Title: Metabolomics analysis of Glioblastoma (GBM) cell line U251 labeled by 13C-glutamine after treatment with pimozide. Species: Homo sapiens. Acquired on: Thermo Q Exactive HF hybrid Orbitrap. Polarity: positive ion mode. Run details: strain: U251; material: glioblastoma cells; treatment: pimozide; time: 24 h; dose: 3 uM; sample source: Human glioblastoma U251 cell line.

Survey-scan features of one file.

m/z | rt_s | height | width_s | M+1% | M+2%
268.104 | 348 | 5.9e5 | 3 | - | -
280.026 | 348 | 2.5e5 | 2 | - | -
121.078 | 349 | 4.6e5 | 3 | - | -
400.170 | 349 | 4.0e5 | 3 | - | -
102.046 | 349 | 3.4e5 | 2 | - | -
546.290 | 349 | 3.4e5 | 5 | - | -
91.054 | 349 | 8.8e5 | 3 | - | -
273.048 | 349 | 8.5e5 | 3 | - | -
306.059 | 349 | 7.4e5 | 2 | 18 | -
204.042 | 349 | 6.9e5 | 3 | - | -
500.247 | 349 | 6.0e5 | 4 | - | -
257.073 | 349 | 5.1e5 | 3 | - | -
93.070 | 349 | 3.6e5 | 3 | - | -
119.073 | 349 | 2.9e5 | 2 | - | -
397.110 | 349 | 2.8e5 | 2 | - | -
326.206 | 349 | 2.3e5 | 4 | - | -
438.210 | 349 | 2.0e5 | 5 | - | -
426.209 | 349 | 5.8e5 | 5 | - | -
484.252 | 349 | 4.1e5 | 4 | - | -
77.039 | 349 | 2.7e5 | 2 | - | -
118.065 | 349 | 9.5e5 | 3 | - | -
130.159 | 349 | 5.3e5 | 106 | - | -
528.279 | 349 | 3.9e5 | 4 | - | -
488.247 | 349 | 7.3e5 | 4 | - | -
562.283 | 349 | 4.1e5 | 4 | - | -
574.284 | 349 | 3.1e5 | 2 | - | -
428.224 | 349 | 3.7e5 | 2 | - | -
502.263 | 349 | 3.2e5 | 3 | - | -
602.316 | 349 | 2.4e5 | 2 | - | -
514.263 | 349 | 2.2e5 | 1 | - | -
636.319 | 349 | 2.0e5 | 1 | - | -
473.257 | 349 | 2.0e5 | 2 | - | -
174.077 | 350 | 4.9e5 | 2 | - | -
440.226 | 350 | 2.5e5 | 2 | - | -
232.024 | 350 | 2.2e5 | 3 | - | -
472.252 | 350 | 4.9e5 | 5 | - | -
470.236 | 350 | 2.9e5 | 4 | - | -
231.074 | 350 | 2.0e5 | 2 | - | -
414.209 | 350 | 5.3e5 | 5 | 16 | -
181.108 | 350 | 3.3e5 | 3 | - | -
558.288 | 350 | 2.9e5 | 2 | - | -
210.095 | 350 | 2.2e5 | 2 | - | -
324.201 | 350 | 2.0e5 | 6 | - | -
576.300 | 350 | 1.9e5 | 1 | - | -
259.068 | 350 | 1.8e5 | 1 | - | -
237.087 | 350 | 7.1e5 | 2 | - | -
102.091 | 350 | 3.4e5 | 4 | - | -
410.214 | 350 | 1.8e5 | 6 | - | -
209.092 | 351 | 1.4e6 | 3 | - | -
217.117 | 351 | 3.4e5 | 3 | - | -
292.175 | 351 | 2.0e5 | 5 | - | -
357.151 | 352 | 1.8e5 | 4 | - | -
329.156 | 352 | 3.9e5 | 3 | 19 | -
271.115 | 352 | 3.9e5 | 3 | - | -
139.050 | 352 | 2.1e5 | 5 | - | -
345.151 | 352 | 3.6e5 | 4 | - | -
403.194 | 352 | 2.0e5 | 3 | - | -
287.088 | 352 | 1.8e5 | 3 | - | -
147.121 | 352 | 8.5e5 | 20 | - | -
285.130 | 353 | 2.4e5 | 3 | - | -
361.125 | 353 | 2.1e5 | 3 | - | -
297.117 | 353 | 2.3e5 | 2 | - | -
219.079 | 353 | 4.1e5 | 8 | - | -
230.121 | 354 | 2.9e5 | 4 | - | -
512.306 | 354 | 4.2e5 | 6 | - | -
568.331 | 354 | 2.2e5 | 6 | 44 | -
178.086 | 354 | 5.6e5 | 7 | 10 | -
233.095 | 354 | 2.6e5 | 5 | - | -
554.311 | 354 | 2.1e5 | 3 | 44 | -
203.081 | 354 | 1.9e5 | 7 | - | -
283.032 | 354 | 2.2e5 | 2 | - | -
637.352 | 354 | 2.2e5 | 2 | - | -
467.265 | 354 | 2.0e5 | 2 | - | -
422.237 | 354 | 2.0e5 | 2 | - | -
130.065 | 355 | 6.1e5 | 3 | - | -
267.058 | 355 | 4.3e5 | 3 | - | -
221.092 | 355 | 7.5e5 | 9 | - | -
234.024 | 355 | 1.9e5 | 1 | - | -
154.083 | 355 | 6.0e5 | 2 | - | -
598.341 | 355 | 2.1e5 | 5 | - | -
144.102 | 355 | 7.2e5 | 6 | - | -
176.065 | 355 | 5.0e5 | 3 | - | -
246.042 | 355 | 2.2e5 | 1 | - | -
80.948 | 356 | 1.8e5 | 3 | - | -
376.232 | 356 | 3.3e5 | 7 | - | -
87.093 | 356 | 2.0e5 | 2 | - | -
392.227 | 356 | 7.2e5 | 7 | - | -
494.295 | 356 | 3.0e5 | 6 | - | -
542.316 | 356 | 2.2e5 | 3 | - | -
529.303 | 356 | 1.9e5 | 1 | - | -
199.063 | 356 | 5.1e5 | 3 | - | -
420.258 | 356 | 2.2e5 | 7 | - | -
192.069 | 356 | 6.8e5 | 3 | - | -
528.301 | 357 | 5.2e5 | 5 | - | -
130.086 | 357 | 4.2e5 | 6 | - | -
296.258 | 357 | 3.0e5 | 12 | - | -
524.306 | 357 | 3.0e5 | 6 | - | -
510.289 | 357 | 2.5e5 | 5 | - | -
480.278 | 357 | 2.2e5 | 6 | - | -
279.159 | 357 | 1.9e5 | 5 | - | -
